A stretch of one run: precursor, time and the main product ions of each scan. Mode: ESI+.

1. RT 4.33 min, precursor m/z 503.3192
| m/z | rel. int. |
|---|---|
| 503.321 | 999 |
| 337.108 | 88 |
| 482.752 | 42 |
| 367.272 | 40 |
| 391.087 | 38 |
| 264.129 | 37 |
| 471.184 | 37 |
| 213.098 | 36 |
| 101.095 | 35 |
| 121.072 | 35 |

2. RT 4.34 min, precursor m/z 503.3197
| m/z | rel. int. |
|---|---|
| 503.320 | 999 |
| 163.071 | 38 |
| 407.054 | 38 |
| 229.105 | 32 |
| 483.364 | 31 |
| 495.267 | 29 |
| 215.021 | 28 |
| 423.084 | 28 |
| 265.216 | 28 |
| 316.068 | 28 |

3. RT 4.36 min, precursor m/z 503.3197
| m/z | rel. int. |
|---|---|
| 503.318 | 999 |
| 501.566 | 111 |
| 179.002 | 108 |
| 349.141 | 67 |
| 459.996 | 59 |
| 501.273 | 56 |
| 163.044 | 45 |
| 171.074 | 45 |
| 348.095 | 45 |
| 398.046 | 45 |

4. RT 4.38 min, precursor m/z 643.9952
| m/z | rel. int. |
|---|---|
| 149.060 | 999 |
| 602.027 | 504 |
| 334.088 | 432 |
| 640.967 | 384 |
| 641.014 | 376 |
| 337.110 | 336 |
| 365.136 | 312 |
| 331.133 | 288 |
| 326.104 | 272 |
| 332.160 | 272 |

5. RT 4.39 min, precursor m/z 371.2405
| m/z | rel. int. |
|---|---|
| 371.241 | 999 |
| 350.017 | 187 |
| 247.934 | 141 |
| 340.008 | 128 |
| 348.996 | 125 |
| 359.009 | 121 |
| 229.076 | 106 |
| 175.071 | 99 |
| 243.945 | 84 |
| 224.049 | 75 |

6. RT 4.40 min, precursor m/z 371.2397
| m/z | rel. int. |
|---|---|
| 371.240 | 999 |
| 349.008 | 90 |
| 149.061 | 74 |
| 247.934 | 68 |
| 337.999 | 59 |
| 340.013 | 50 |
| 305.053 | 48 |
| 307.989 | 45 |
| 329.187 | 45 |
| 369.308 | 43 |

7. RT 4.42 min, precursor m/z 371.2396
| m/z | rel. int. |
|---|---|
| 371.240 | 999 |
| 369.295 | 67 |
| 277.102 | 66 |
| 149.058 | 65 |
| 349.003 | 55 |
| 331.002 | 53 |
| 351.023 | 43 |
| 369.012 | 39 |
| 355.237 | 38 |
| 313.052 | 37 |

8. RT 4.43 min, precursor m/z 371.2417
| m/z | rel. int. |
|---|---|
| 371.241 | 999 |
| 349.011 | 126 |
| 348.004 | 108 |
| 149.058 | 87 |
| 351.016 | 78 |
| 243.939 | 69 |
| 163.079 | 57 |
| 216.032 | 48 |
| 252.940 | 48 |
| 338.010 | 48 |

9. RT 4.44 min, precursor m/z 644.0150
| m/z | rel. int. |
|---|---|
| 644.011 | 999 |
| 149.059 | 239 |
| 337.104 | 154 |
| 470.995 | 114 |
| 641.328 | 114 |
| 623.059 | 108 |
| 641.012 | 105 |
| 365.128 | 102 |
| 537.264 | 102 |
| 282.083 | 100 |

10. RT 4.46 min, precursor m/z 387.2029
| m/z | rel. int. |
|---|---|
| 387.198 | 999 |
| 293.840 | 138 |
| 253.020 | 131 |
| 177.006 | 118 |
| 346.994 | 118 |
| 320.989 | 99 |
| 327.988 | 99 |
| 215.033 | 96 |
| 383.160 | 93 |
| 197.012 | 86 |

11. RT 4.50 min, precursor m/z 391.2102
| m/z | rel. int. |
|---|---|
| 391.207 | 999 |
| 357.784 | 107 |
| 355.233 | 105 |
| 378.026 | 92 |
| 91.054 | 87 |
| 149.024 | 87 |
| 351.902 | 85 |
| 80.021 | 83 |
| 381.018 | 83 |
| 210.928 | 78 |

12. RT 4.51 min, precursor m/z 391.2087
| m/z | rel. int. |
|---|---|
| 391.207 | 999 |
| 149.066 | 161 |
| 227.966 | 142 |
| 172.075 | 129 |
| 389.232 | 110 |
| 205.014 | 101 |
| 225.078 | 98 |
| 362.317 | 91 |
| 201.140 | 88 |
| 215.025 | 88 |

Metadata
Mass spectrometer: impact
Method: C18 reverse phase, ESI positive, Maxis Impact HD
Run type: blank
Study: Malawi Legume Study
MassIVE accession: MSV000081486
